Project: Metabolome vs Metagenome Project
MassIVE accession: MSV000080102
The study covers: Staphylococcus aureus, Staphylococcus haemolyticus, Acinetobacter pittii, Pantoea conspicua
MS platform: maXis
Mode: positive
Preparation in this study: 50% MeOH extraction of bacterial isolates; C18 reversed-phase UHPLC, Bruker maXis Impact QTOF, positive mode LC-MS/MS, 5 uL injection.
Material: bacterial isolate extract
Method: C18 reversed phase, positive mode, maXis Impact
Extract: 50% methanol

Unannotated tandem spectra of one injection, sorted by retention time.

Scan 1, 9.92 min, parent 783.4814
peak_mz: [144.0809, 173.0919, 186.1095, 233.1575, 265.9024, 371.2242, 377.2139, 409.2405, 435.2609, 447.3243, 467.7956, 496.2989, 496.8026, 509.2915, 525.3223, 583.3605, 583.8577, 628.3607, 641.3919, 641.8918, 670.4126, 701.3956, 707.6269, 728.4529, 737.4559, 769.2211, 781.1418, 783.4811]
int: [18, 33, 37, 21, 21, 18, 19, 21, 26, 26, 23, 19, 20, 22, 22, 38, 21, 18, 20, 24, 18, 18, 19, 20, 28, 20, 24, 100]

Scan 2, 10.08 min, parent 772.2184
peak_mz: [99.0746, 102.0589, 109.0652, 110.0692, 124.0712, 131.0789, 146.0823, 153.0912, 168.0883, 175.1039, 188.0905, 197.1126, 215.1118, 273.1719, 380.2128, 391.2220, 409.2404, 422.0337, 447.2622, 467.2729, 473.9354, 496.2900, 537.3002, 554.8270, 641.3682, 670.9069, 719.5297, 772.2179]
int: [32, 52, 27, 28, 37, 60, 42, 43, 56, 43, 41, 69, 35, 40, 57, 27, 42, 34, 43, 35, 45, 29, 28, 50, 44, 30, 27, 100]

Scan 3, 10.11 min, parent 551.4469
peak_mz: [83.0769, 96.0803, 109.0841, 112.1069, 122.0592, 135.1155, 141.1144, 217.1722, 223.1448, 226.0137, 249.0797, 271.1184, 299.3237, 313.1443, 333.1365, 367.2260, 381.1218, 419.2095, 423.1380, 504.3640, 508.3629, 511.3658, 513.3726, 517.7507, 532.6285, 543.0099, 549.0856, 551.4495]
int: [34, 25, 28, 25, 42, 34, 47, 31, 25, 25, 31, 29, 30, 28, 25, 29, 25, 28, 25, 26, 35, 31, 26, 29, 32, 31, 30, 100]

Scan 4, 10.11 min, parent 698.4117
peak_mz: [87.0348, 115.0654, 117.0775, 124.0637, 166.0745, 176.0809, 177.0927, 259.1280, 264.1366, 267.2504, 364.2039, 371.2080, 409.2154, 409.7363, 418.3024, 487.7728, 488.2758, 495.2626, 531.9637, 554.3051, 583.3297, 583.8309, 584.3278, 612.3409, 670.3811, 671.3948, 682.5456, 698.4117]
int: [25, 34, 38, 35, 22, 21, 22, 24, 23, 21, 21, 28, 30, 31, 22, 34, 32, 33, 33, 33, 40, 35, 25, 25, 42, 22, 22, 100]

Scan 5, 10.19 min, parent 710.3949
peak_mz: [89.0472, 215.1274, 244.1296, 343.1759, 357.8468, 380.1901, 389.1986, 396.8641, 406.8828, 416.2262, 430.7062, 437.9724, 447.2395, 448.2402, 466.2451, 467.2553, 468.2521, 473.0926, 493.2483, 525.2744, 525.7893, 546.9700, 600.7740, 612.3319, 641.8578, 663.1743, 670.8853, 710.3871]
int: [37, 55, 31, 32, 31, 37, 32, 30, 30, 34, 30, 35, 44, 31, 30, 44, 30, 35, 31, 50, 43, 30, 35, 34, 37, 30, 31, 100]

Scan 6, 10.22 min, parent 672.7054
peak_mz: [124.0691, 157.1051, 168.8296, 175.0985, 199.0949, 231.0888, 279.1694, 303.7646, 343.1865, 377.8171, 380.7033, 388.1804, 408.2866, 447.2389, 496.7606, 512.6672, 547.2905, 548.3000, 569.7827, 591.3009, 610.3909, 642.1610, 657.4331, 665.3569, 669.1566, 669.5474, 670.7979, 672.7054]
int: [19, 19, 24, 27, 19, 21, 18, 23, 21, 22, 18, 29, 18, 20, 19, 22, 18, 19, 21, 17, 17, 19, 17, 17, 18, 19, 22, 100]

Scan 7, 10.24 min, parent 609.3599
peak_mz: [97.0163, 140.8888, 158.9479, 163.0617, 184.0066, 206.8822, 238.9630, 255.0981, 257.0512, 258.9798, 273.0364, 313.1641, 319.0805, 385.3195, 387.1983, 389.2182, 400.2359, 447.2504, 463.9388, 474.0899, 503.3363, 537.0822, 542.0690, 554.3259, 563.3270, 603.3626, 607.3214, 609.3581]
int: [16, 14, 14, 13, 14, 13, 14, 15, 16, 16, 15, 15, 16, 29, 15, 18, 16, 20, 16, 15, 16, 16, 16, 14, 27, 15, 13, 100]

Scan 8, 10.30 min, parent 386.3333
peak_mz: [91.0463, 98.0975, 100.1141, 121.1043, 139.1041, 140.1353, 193.0065, 195.0188, 211.1296, 230.0748, 232.1630, 272.1978, 281.0884, 285.1524, 311.8140, 317.1831, 324.0958, 331.2204, 332.2813, 334.9937, 339.1470, 343.1049, 356.2911, 370.2975, 371.2986, 384.2580, 384.2871, 386.3326]
int: [9, 7, 8, 8, 7, 7, 12, 8, 8, 6, 7, 7, 7, 7, 7, 7, 7, 9, 7, 7, 6, 7, 7, 8, 9, 7, 8, 100]

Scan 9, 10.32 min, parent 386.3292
peak_mz: [124.1433, 125.0928, 137.0125, 140.0636, 178.0640, 184.8763, 189.0841, 189.1415, 203.0298, 205.1142, 211.0990, 218.1142, 219.0546, 220.0620, 220.7792, 221.1338, 296.3352, 307.0907, 312.1943, 321.1938, 327.1674, 333.2940, 335.1657, 347.1719, 361.2082, 383.3405, 384.1894, 386.3293]
int: [6, 6, 7, 7, 7, 7, 7, 9, 7, 7, 10, 7, 7, 6, 7, 8, 8, 7, 7, 7, 7, 7, 8, 8, 7, 9, 8, 100]

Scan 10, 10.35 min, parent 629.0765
peak_mz: [87.0525, 99.0795, 259.1181, 267.1115, 301.1300, 311.1819, 322.1940, 331.1836, 343.2053, 357.8970, 358.2205, 359.0600, 438.2821, 447.2457, 447.2817, 448.9542, 455.5150, 487.3380, 496.8100, 553.3558, 573.4177, 611.4141, 612.0090, 625.9330, 626.9359, 627.3591, 629.0764]
int: [10, 14, 11, 11, 12, 11, 12, 11, 15, 11, 14, 14, 11, 12, 15, 13, 10, 10, 13, 10, 10, 10, 11, 19, 17, 10, 100]

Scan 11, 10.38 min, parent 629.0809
peak_mz: [115.0700, 117.0844, 158.9589, 179.0907, 206.1391, 244.1540, 259.1377, 283.0916, 293.1703, 293.2112, 349.8651, 359.0719, 379.9414, 390.2413, 409.2482, 427.2700, 437.7541, 438.2760, 439.2986, 467.2943, 483.2924, 527.1190, 554.8517, 619.7701, 621.4014, 627.3352, 627.4838, 629.0768]
int: [10, 10, 9, 10, 11, 11, 9, 10, 9, 10, 9, 9, 9, 10, 19, 10, 12, 15, 11, 15, 9, 9, 13, 16, 10, 10, 9, 100]

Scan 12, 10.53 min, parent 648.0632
peak_mz: [168.0937, 187.1176, 228.8037, 274.1941, 343.2013, 349.7468, 351.2056, 351.7012, 381.2197, 438.2603, 443.7626, 445.2420, 459.0552, 467.2827, 484.7640, 487.8018, 493.2927, 496.3015, 497.2958, 505.3116, 555.3327, 563.3896, 584.3544, 598.6920, 612.3770, 612.8656, 621.3692, 648.0599]
int: [21, 24, 20, 22, 20, 22, 22, 19, 22, 32, 19, 28, 20, 36, 25, 20, 22, 34, 24, 28, 21, 28, 38, 21, 36, 33, 23, 100]

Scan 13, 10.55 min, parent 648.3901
peak_mz: [102.0595, 117.0822, 164.0865, 175.1297, 190.1075, 197.0976, 233.1535, 313.1751, 331.1833, 342.6893, 351.2015, 352.2081, 380.2224, 409.2350, 409.7383, 429.2716, 438.2508, 438.7550, 447.2456, 467.2726, 494.2846, 545.3282, 555.3283, 583.8461, 612.8671, 648.3876]
int: [15, 27, 14, 14, 16, 19, 15, 25, 16, 15, 27, 16, 19, 15, 25, 18, 18, 17, 16, 18, 15, 14, 22, 22, 26, 100]

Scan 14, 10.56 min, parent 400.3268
peak_mz: [121.0126, 141.9646, 184.8707, 190.8813, 194.1081, 199.1393, 203.0632, 214.1039, 231.1131, 231.1403, 238.0853, 245.1549, 297.2192, 309.1666, 311.2673, 344.1923, 353.1936, 356.1774, 356.2187, 357.1985, 357.2587, 374.1819, 377.7665, 380.2852, 386.3103, 398.1879, 398.2562, 400.3257]
int: [7, 6, 5, 5, 5, 7, 6, 6, 5, 7, 7, 6, 12, 6, 6, 5, 10, 6, 6, 6, 6, 6, 6, 7, 6, 7, 6, 100]

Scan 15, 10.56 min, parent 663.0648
peak_mz: [101.0538, 116.0760, 133.0800, 139.0593, 185.0979, 187.0828, 335.1907, 343.1928, 357.8714, 360.9654, 396.8878, 423.0587, 468.9281, 471.2679, 554.3289, 582.8360, 583.8461, 591.3341, 595.0621, 609.6885, 641.8824, 648.4077, 659.4143, 660.4106, 660.5721, 661.4181, 661.4823, 663.0630]
int: [13, 14, 14, 11, 13, 13, 13, 12, 14, 12, 12, 12, 11, 15, 11, 12, 12, 13, 12, 11, 11, 11, 13, 51, 13, 26, 18, 100]

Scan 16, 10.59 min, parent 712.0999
peak_mz: [80.9409, 89.0520, 102.0601, 109.0688, 124.0764, 168.0934, 183.0976, 186.1077, 244.1475, 379.2189, 409.2376, 409.7311, 430.2384, 438.2574, 467.7785, 496.3049, 554.3316, 655.6243, 661.3068, 664.0598, 686.7539, 709.3685, 709.4387, 709.6824, 709.9327, 710.1827, 710.4396, 712.0931]
int: [24, 25, 25, 27, 23, 24, 23, 24, 25, 26, 25, 33, 26, 32, 23, 24, 41, 26, 27, 25, 27, 24, 27, 100, 73, 62, 27, 80]

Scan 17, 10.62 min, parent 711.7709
peak_mz: [131.0879, 177.1143, 186.1179, 247.8132, 255.0725, 302.6931, 371.2178, 377.2361, 380.2163, 400.2378, 438.2551, 438.7691, 441.7723, 457.0142, 466.2650, 487.8029, 515.5072, 516.8124, 554.8378, 584.3590, 641.4076, 671.4114, 688.4543, 709.4413, 709.6905, 709.9500, 710.1923, 711.7727]
int: [17, 14, 14, 14, 14, 13, 22, 15, 22, 14, 18, 14, 14, 14, 22, 15, 13, 14, 14, 13, 18, 16, 14, 28, 36, 32, 38, 100]

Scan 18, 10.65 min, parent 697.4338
peak_mz: [90.9710, 102.0633, 146.0822, 157.0942, 186.1190, 206.1291, 230.0304, 247.8105, 257.8247, 351.2039, 357.2010, 365.2049, 380.7297, 389.2279, 438.2563, 447.2560, 454.9437, 467.2771, 471.5657, 482.7774, 509.6627, 525.8184, 545.8265, 660.6397, 670.4197, 678.4002, 678.6591, 697.4344]
int: [32, 16, 16, 18, 29, 16, 17, 16, 18, 20, 17, 18, 17, 19, 26, 23, 17, 19, 17, 17, 18, 16, 23, 16, 21, 19, 16, 100]

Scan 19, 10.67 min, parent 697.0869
peak_mz: [102.0581, 188.0996, 189.0386, 197.1343, 215.1274, 248.1410, 256.1457, 313.1789, 380.2216, 401.8959, 409.2387, 409.7412, 415.9060, 438.2541, 439.2659, 460.2802, 467.2694, 488.2867, 493.3007, 518.9618, 525.3048, 525.5853, 546.3581, 641.3904, 677.3990, 678.4008, 688.1458, 697.0848]
int: [13, 11, 11, 11, 13, 11, 11, 13, 13, 11, 17, 17, 12, 19, 14, 12, 12, 12, 18, 16, 13, 12, 11, 14, 12, 11, 11, 100]

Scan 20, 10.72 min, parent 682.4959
peak_mz: [175.1396, 177.1236, 190.1266, 371.2599, 380.2707, 389.2656, 409.2903, 409.7928, 415.9510, 431.8021, 454.6630, 475.4730, 496.3474, 496.8569, 536.4475, 547.3829, 551.7030, 583.9119, 597.7315, 603.4243, 610.1060, 612.4439, 621.4318, 641.4672, 655.9800, 679.4742, 680.8912, 682.4941]
int: [14, 21, 24, 14, 23, 14, 27, 22, 15, 15, 14, 14, 26, 20, 16, 16, 14, 26, 14, 16, 14, 21, 14, 17, 17, 15, 21, 100]

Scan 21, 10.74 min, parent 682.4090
peak_mz: [124.0683, 157.0908, 175.1148, 208.1207, 233.7958, 329.8484, 351.8731, 371.7104, 380.2225, 408.2274, 409.2364, 416.2318, 419.2372, 429.0789, 433.2350, 438.2494, 444.0515, 466.2511, 505.2949, 525.3030, 583.3542, 621.3706, 624.9659, 650.0197, 680.4003, 680.6025, 680.8046, 682.4127]
int: [12, 17, 12, 11, 12, 12, 11, 17, 15, 12, 13, 17, 14, 12, 12, 19, 11, 13, 11, 14, 13, 13, 13, 11, 11, 13, 17, 100]

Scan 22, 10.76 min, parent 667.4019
peak_mz: [99.0874, 102.0637, 158.9502, 175.1128, 177.1160, 197.0999, 215.1353, 293.1726, 322.1784, 327.2002, 334.2422, 357.8608, 375.1967, 380.7171, 389.2316, 409.2396, 409.7445, 431.0770, 438.2587, 458.2669, 496.2877, 506.9704, 612.8598, 621.3724, 642.8983, 648.5761, 664.4089, 667.4006]
int: [11, 14, 13, 13, 12, 15, 12, 11, 11, 16, 11, 11, 12, 14, 12, 23, 13, 11, 12, 12, 17, 14, 12, 12, 11, 14, 12, 100]

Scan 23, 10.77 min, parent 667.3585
peak_mz: [117.0730, 146.0764, 175.1082, 206.1072, 233.1442, 247.7987, 301.1377, 313.1516, 352.6791, 384.1215, 409.2084, 409.7225, 435.2156, 447.2437, 455.2436, 467.2780, 493.2562, 524.2792, 525.2748, 545.2856, 583.3013, 612.3143, 613.3624, 626.6369, 632.4073, 636.3575, 663.8719, 667.3613]
int: [11, 7, 7, 6, 9, 7, 8, 6, 6, 6, 7, 8, 6, 8, 6, 8, 6, 7, 11, 7, 12, 11, 7, 7, 7, 7, 7, 100]

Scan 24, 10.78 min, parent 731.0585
peak_mz: [97.0526, 117.0797, 169.0766, 244.1284, 248.1274, 283.1297, 286.8242, 365.1702, 409.7113, 425.2256, 429.2311, 441.7227, 446.2126, 447.2226, 455.9012, 458.2300, 479.2258, 525.2807, 526.2726, 541.2755, 554.7959, 557.2989, 635.3209, 641.3399, 727.9636, 728.1825, 729.3642, 731.0519]
int: [13, 13, 14, 18, 14, 14, 13, 13, 16, 16, 13, 13, 16, 15, 13, 18, 16, 13, 15, 13, 15, 13, 17, 22, 14, 18, 14, 100]

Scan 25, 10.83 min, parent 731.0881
peak_mz: [124.0705, 233.1519, 233.7897, 255.1296, 289.1321, 320.7729, 339.8389, 409.7484, 438.2592, 454.2389, 464.0140, 488.2878, 489.5994, 503.2689, 506.2816, 525.8044, 527.2843, 574.8258, 584.3461, 634.3438, 639.3735, 662.3815, 673.9012, 701.9022, 725.7434, 726.1224, 727.2156, 731.0864]
int: [13, 20, 17, 14, 14, 14, 15, 14, 14, 14, 16, 15, 14, 13, 14, 15, 14, 16, 22, 14, 14, 15, 13, 15, 16, 15, 13, 100]

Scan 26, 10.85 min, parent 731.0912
peak_mz: [99.0339, 99.0714, 183.0932, 194.9874, 342.1937, 380.2178, 393.2101, 405.8608, 411.1198, 438.2378, 440.9147, 455.2605, 469.9272, 473.9303, 482.1096, 487.2912, 504.2755, 547.2981, 574.3353, 576.3168, 577.3356, 585.6670, 632.0095, 634.3654, 670.8762, 682.3862, 727.3964, 731.0882]
int: [23, 21, 21, 21, 21, 26, 22, 23, 24, 38, 24, 22, 25, 25, 22, 21, 24, 21, 27, 21, 22, 23, 22, 32, 29, 32, 24, 100]

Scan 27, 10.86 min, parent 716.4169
peak_mz: [108.0760, 117.0828, 124.0679, 146.0842, 157.0836, 194.9855, 230.7796, 233.1487, 327.1871, 357.8610, 415.8954, 438.2398, 453.9195, 487.2714, 493.2772, 493.7807, 515.5356, 525.8005, 554.3240, 573.0782, 583.3353, 668.0526, 668.6916, 670.8788, 689.8558, 714.3590, 714.9106, 716.4185]
int: [17, 35, 14, 16, 21, 22, 17, 16, 18, 25, 15, 36, 15, 18, 17, 14, 14, 16, 30, 17, 18, 29, 15, 18, 17, 16, 15, 100]

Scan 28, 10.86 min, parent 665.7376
peak_mz: [164.0759, 175.1144, 215.1250, 255.0397, 272.1555, 331.1806, 351.6989, 393.1234, 416.2262, 437.2284, 438.1573, 438.2491, 438.7446, 467.2636, 473.2554, 485.7610, 487.2790, 489.0085, 505.2924, 581.0049, 594.6729, 608.2988, 642.3712, 644.3627, 662.3897, 663.3777, 663.8727, 664.1281]
int: [48, 100, 52, 52, 49, 59, 51, 49, 45, 49, 48, 95, 94, 66, 47, 46, 54, 45, 46, 60, 52, 46, 56, 46, 46, 75, 49, 67]

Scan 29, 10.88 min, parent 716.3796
peak_mz: [115.0574, 117.0704, 194.9733, 388.8555, 389.1916, 409.2098, 413.9664, 423.7012, 494.5919, 496.2502, 525.7768, 526.2793, 531.9413, 532.9598, 540.7759, 598.2997, 612.3502, 634.9907, 641.8345, 643.3430, 667.3757, 670.3608, 670.4142, 679.3668, 713.3782, 713.8665, 714.1586, 716.3828]
int: [12, 17, 37, 12, 15, 15, 10, 10, 9, 10, 18, 10, 10, 10, 9, 10, 13, 10, 13, 16, 10, 18, 12, 11, 18, 10, 10, 100]

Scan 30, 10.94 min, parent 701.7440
peak_mz: [146.0795, 175.1199, 197.1106, 237.1373, 305.8362, 371.2022, 380.2132, 396.2593, 413.1015, 447.2480, 448.9150, 489.2776, 496.2822, 506.2847, 507.6050, 544.7895, 554.3331, 618.3913, 641.3926, 665.3882, 670.9008, 679.3888, 690.3942, 698.8967, 699.1548, 699.6473, 699.8961, 701.7416]
int: [14, 14, 13, 13, 14, 15, 13, 15, 15, 14, 13, 14, 13, 15, 14, 13, 17, 14, 14, 21, 14, 15, 14, 13, 13, 16, 27, 100]

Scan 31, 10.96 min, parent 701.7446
peak_mz: [183.0933, 351.1897, 380.2119, 389.2109, 415.9012, 432.2304, 448.2499, 458.2670, 496.2854, 505.2856, 507.2872, 525.2979, 525.8051, 532.6462, 533.2888, 550.9779, 561.3004, 563.3337, 583.3397, 621.4083, 654.6829, 679.3918, 688.3849, 691.0944, 696.6815, 699.1459, 699.6782, 701.7413]
int: [10, 15, 14, 14, 11, 12, 13, 22, 24, 14, 11, 31, 12, 11, 12, 20, 11, 12, 16, 12, 11, 17, 10, 11, 10, 28, 11, 100]

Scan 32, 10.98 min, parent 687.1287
peak_mz: [164.1030, 177.1147, 230.0364, 305.8698, 342.2017, 342.7255, 380.7325, 387.2363, 400.2610, 404.7758, 409.2655, 424.7826, 426.2629, 429.9565, 525.8495, 545.8583, 553.5906, 553.8947, 554.3647, 574.8765, 612.9095, 640.4388, 643.4003, 667.5438, 681.8260, 685.4296, 687.1279]
int: [6, 5, 5, 5, 5, 6, 7, 5, 7, 5, 8, 6, 5, 6, 6, 9, 5, 5, 6, 5, 5, 5, 5, 5, 5, 100, 68]

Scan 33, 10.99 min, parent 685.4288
peak_mz: [102.0699, 186.1231, 331.2011, 386.2355, 391.1856, 415.9281, 448.3057, 467.8056, 483.8164, 493.3205, 496.2079, 496.3198, 496.8296, 517.3654, 550.6852, 566.6899, 598.7460, 612.9026, 638.3979, 681.3797, 683.4305, 685.4323]
int: [6, 9, 6, 6, 6, 7, 6, 10, 6, 6, 7, 9, 12, 8, 7, 5, 6, 7, 5, 9, 7, 100]

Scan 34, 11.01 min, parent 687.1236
peak_mz: [81.0689, 89.0476, 157.0976, 186.1206, 197.1090, 273.1917, 331.2109, 367.8946, 380.2009, 396.9181, 408.3040, 409.2583, 415.9321, 435.2757, 438.2766, 447.2880, 467.2908, 541.3492, 583.3774, 583.8679, 604.3974, 634.1611, 678.9018, 679.4379, 684.8843, 685.4268, 685.5241, 687.1248]
int: [5, 4, 4, 9, 4, 6, 6, 4, 4, 7, 4, 5, 11, 8, 4, 5, 6, 4, 6, 6, 4, 4, 4, 5, 5, 64, 5, 100]

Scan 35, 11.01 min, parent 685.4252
peak_mz: [99.0755, 102.0638, 168.1037, 186.1277, 197.7766, 351.2308, 351.7260, 378.9190, 380.2381, 380.7340, 409.2586, 429.2820, 438.2757, 447.2792, 466.3022, 467.3026, 496.3142, 496.8214, 506.3287, 506.7993, 525.8364, 531.3329, 612.9026, 628.0585, 647.9215, 651.4431, 663.9946, 685.4258]
int: [8, 8, 9, 7, 7, 8, 11, 7, 8, 8, 10, 12, 10, 9, 8, 9, 8, 14, 8, 7, 8, 11, 11, 8, 7, 7, 8, 100]

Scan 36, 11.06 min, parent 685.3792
peak_mz: [117.0755, 175.1109, 186.0972, 258.1317, 313.1551, 391.2187, 409.2052, 409.7046, 445.2163, 447.2209, 467.2345, 467.7485, 496.2580, 496.7455, 496.7752, 525.2740, 526.0070, 551.2949, 551.9354, 554.2952, 580.3203, 612.3199, 632.3284, 641.3545]
int: [100, 71, 63, 40, 43, 48, 57, 73, 53, 98, 54, 43, 65, 51, 45, 55, 47, 67, 39, 48, 41, 73, 52, 45]

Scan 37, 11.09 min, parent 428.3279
peak_mz: [86.9965, 90.9614, 128.9330, 158.9414, 173.1487, 227.0018, 231.0237, 233.0403, 243.0377, 245.1495, 255.0190, 261.0769, 271.1580, 279.1671, 285.8693, 301.1760, 311.1089, 315.1456, 343.1730, 348.7596, 354.1219, 377.8597, 387.1620, 400.9692, 401.4310, 425.4202, 426.2420, 428.3319]
int: [5, 8, 4, 10, 4, 4, 5, 5, 4, 4, 4, 5, 4, 4, 4, 4, 4, 8, 7, 4, 4, 5, 5, 4, 4, 4, 4, 100]

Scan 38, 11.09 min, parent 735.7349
peak_mz: [186.0995, 322.6652, 337.6644, 380.6988, 389.2086, 391.1822, 402.2160, 415.2078, 431.2083, 448.2267, 452.2293, 460.2356, 465.2046, 467.2397, 485.2415, 492.2507, 552.3178, 614.9789, 666.3385, 681.8572, 685.3602, 686.7019, 687.0342, 687.3688, 693.3621, 728.8868, 733.6428, 735.7304]
int: [11, 12, 10, 15, 12, 10, 10, 11, 11, 12, 13, 14, 11, 11, 12, 12, 11, 11, 13, 10, 11, 11, 33, 20, 11, 12, 10, 100]

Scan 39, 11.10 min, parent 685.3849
peak_mz: [117.0734, 124.0625, 140.0466, 143.0881, 186.0974, 286.8212, 322.6581, 351.1768, 379.1839, 380.1952, 389.2047, 390.1960, 409.2168, 437.2768, 438.2305, 447.2324, 454.9388, 467.2422, 467.7490, 493.9457, 496.2617, 505.2665, 547.8004, 574.3001, 612.3241, 621.3253, 673.9645]
int: [64, 42, 59, 43, 60, 42, 43, 46, 44, 100, 49, 56, 57, 54, 64, 68, 44, 60, 76, 42, 62, 44, 51, 44, 52, 83, 43]

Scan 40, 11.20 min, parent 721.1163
peak_mz: [96.9190, 185.1268, 273.1750, 300.1985, 315.3784, 322.1877, 373.2201, 380.2281, 409.2442, 416.2483, 431.2717, 447.2661, 454.9519, 496.2999, 555.3226, 583.8494, 604.3701, 633.4269, 670.4243, 708.1013, 718.2216, 718.4394, 718.6428, 718.8314, 718.8513, 719.0354, 719.4426, 721.1182]
int: [8, 9, 15, 9, 8, 9, 10, 13, 12, 10, 12, 10, 10, 10, 10, 10, 10, 9, 11, 9, 15, 9, 14, 9, 13, 9, 9, 100]

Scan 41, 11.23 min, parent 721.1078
peak_mz: [117.0834, 146.0932, 194.9912, 281.8436, 377.8825, 400.2415, 409.2408, 429.9182, 438.2513, 474.2726, 493.2971, 503.3200, 504.9402, 531.3214, 532.6383, 624.3948, 641.8846, 665.3544, 674.2960, 677.9089, 700.9225, 703.4390, 718.2198, 718.4219, 718.7921, 719.0172, 719.2324, 721.1104]
int: [10, 8, 15, 8, 8, 7, 12, 7, 8, 13, 8, 12, 9, 8, 8, 9, 8, 8, 8, 8, 8, 8, 8, 13, 9, 12, 12, 100]

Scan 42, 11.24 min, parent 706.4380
peak_mz: [186.1153, 371.2287, 389.2228, 409.2467, 409.7256, 415.9057, 438.2586, 438.7629, 454.2672, 467.2825, 467.7761, 493.2932, 495.8910, 496.8110, 512.9630, 525.3053, 540.5677, 554.3396, 575.3337, 584.8469, 612.3594, 619.8778, 641.3906, 692.6615, 703.1876, 703.6667, 704.4219, 706.4317]
int: [7, 7, 8, 10, 7, 17, 13, 11, 9, 15, 10, 10, 7, 10, 8, 9, 8, 13, 8, 10, 8, 8, 13, 8, 10, 15, 8, 100]

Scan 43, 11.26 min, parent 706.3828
peak_mz: [87.0313, 117.0758, 244.1379, 313.1541, 322.1573, 331.1596, 351.1714, 351.6744, 380.1917, 380.6897, 409.2049, 410.2106, 415.8824, 447.2254, 448.8981, 496.2521, 505.2567, 525.7755, 526.2864, 641.8604, 686.1377, 699.1482, 703.1281, 703.3733, 703.6114, 703.8986, 704.3578, 706.3821]
int: [5, 10, 5, 7, 7, 7, 6, 6, 6, 6, 6, 8, 7, 9, 5, 7, 7, 7, 11, 6, 6, 6, 11, 9, 12, 7, 10, 100]

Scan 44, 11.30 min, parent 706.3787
peak_mz: [87.0533, 162.9748, 175.1078, 313.1648, 380.1852, 388.1970, 409.1995, 409.7063, 429.2209, 435.8820, 438.2199, 447.2234, 467.2513, 468.2399, 493.5914, 496.2503, 496.7579, 503.2471, 525.2683, 525.7797, 612.3392, 641.3493, 642.3295, 671.3444, 703.3676, 703.6122, 703.8730, 706.3797]
int: [2, 3, 3, 5, 3, 2, 3, 3, 6, 3, 3, 5, 3, 3, 4, 4, 4, 3, 4, 4, 3, 4, 3, 4, 3, 3, 4, 100]

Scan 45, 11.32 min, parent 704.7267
peak_mz: [117.0761, 183.0788, 186.0981, 233.1382, 380.1874, 387.2263, 435.2343, 438.2263, 444.7161, 447.2273, 467.7532, 493.5753, 495.2398, 496.7523, 543.0007, 554.7883, 563.2892, 570.2603, 612.3097, 700.9786, 701.1279, 701.1717, 701.3749, 701.5634, 702.4102, 702.6218, 702.8868, 703.1205]
int: [46, 38, 60, 36, 100, 48, 42, 39, 30, 32, 32, 32, 35, 38, 30, 47, 49, 35, 33, 32, 31, 32, 43, 48, 40, 71, 47, 46]

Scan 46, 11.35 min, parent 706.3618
peak_mz: [215.1090, 221.1004, 351.1669, 351.6750, 387.1657, 389.1815, 408.1881, 409.1930, 415.8665, 438.2111, 438.7139, 467.2305, 467.7250, 505.2444, 526.2730, 555.2834, 563.2727, 583.2910, 612.8250, 621.3135, 699.8569, 703.1081, 703.3600, 703.6053, 703.8491, 704.0826, 704.3495, 706.3619]
int: [6, 4, 3, 4, 3, 3, 4, 4, 4, 4, 5, 4, 3, 4, 3, 4, 3, 5, 3, 7, 4, 4, 4, 4, 5, 4, 4, 100]

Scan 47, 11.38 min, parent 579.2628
peak_mz: [155.0163, 156.9279, 174.9137, 185.0300, 188.8594, 212.9813, 219.0816, 238.0922, 241.0062, 266.0758, 281.0261, 311.1080, 321.1022, 327.1715, 328.1843, 375.0878, 375.1891, 416.1706, 419.1930, 437.1376, 445.2122, 446.1606, 453.1352, 453.2042, 493.1768, 494.1861, 535.0457, 579.2593]
int: [9, 11, 9, 9, 10, 9, 8, 9, 10, 11, 9, 10, 9, 28, 8, 12, 9, 11, 9, 9, 9, 11, 11, 10, 13, 9, 9, 100]

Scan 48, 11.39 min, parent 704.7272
peak_mz: [99.0640, 117.0783, 175.1044, 313.1452, 327.1804, 358.1720, 409.2034, 445.2416, 446.2488, 467.2442, 467.7357, 522.7306, 545.2719, 550.9235, 554.2861, 612.3301, 621.3052, 669.8864, 670.8447, 680.3625, 690.8515, 692.3602, 699.3691, 701.1600, 702.3815, 702.6135, 702.8705, 703.1283]
int: [53, 55, 74, 58, 70, 56, 82, 55, 86, 84, 69, 53, 57, 57, 82, 60, 70, 72, 57, 63, 56, 65, 70, 99, 64, 100, 96, 70]

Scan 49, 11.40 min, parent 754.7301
peak_mz: [80.0427, 140.0446, 183.0776, 198.0880, 220.9745, 302.1591, 313.1497, 351.8388, 364.1785, 424.2056, 467.2333, 481.2451, 482.7428, 554.2738, 612.8259, 618.3071, 690.8776, 700.3616, 706.0356, 706.3701, 706.7148, 707.0258, 709.8837, 714.1163, 723.8809, 724.1536, 737.3887, 754.7325]
int: [15, 16, 15, 15, 14, 14, 14, 16, 15, 24, 23, 17, 14, 17, 14, 14, 18, 15, 14, 16, 24, 20, 15, 14, 18, 15, 17, 100]

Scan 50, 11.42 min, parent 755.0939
peak_mz: [117.0809, 140.0551, 206.1217, 244.9322, 343.1825, 350.1776, 373.1898, 395.2056, 402.2111, 411.8843, 431.2244, 462.7691, 496.2701, 504.2733, 517.9866, 532.3035, 547.3037, 553.2958, 571.3109, 612.3270, 633.3574, 678.6978, 706.3921, 706.7394, 707.7698, 727.5846, 753.0364, 755.0961]
int: [45, 28, 33, 29, 29, 32, 30, 28, 28, 32, 34, 33, 45, 31, 29, 29, 29, 33, 29, 29, 29, 29, 29, 42, 36, 30, 32, 100]

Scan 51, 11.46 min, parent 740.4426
peak_mz: [198.9619, 237.7833, 335.1741, 357.8654, 373.1996, 380.2158, 438.2458, 441.2415, 447.2476, 484.2671, 491.2838, 496.3033, 496.7906, 583.3286, 599.0850, 633.3672, 669.8734, 696.3782, 724.4008, 725.6746, 728.4389, 736.6559, 736.9150, 736.9581, 737.4576, 738.4196, 738.9075, 740.4426]
int: [10, 10, 9, 9, 12, 9, 11, 9, 8, 9, 12, 10, 11, 8, 8, 9, 9, 9, 8, 9, 11, 11, 8, 10, 9, 14, 9, 100]
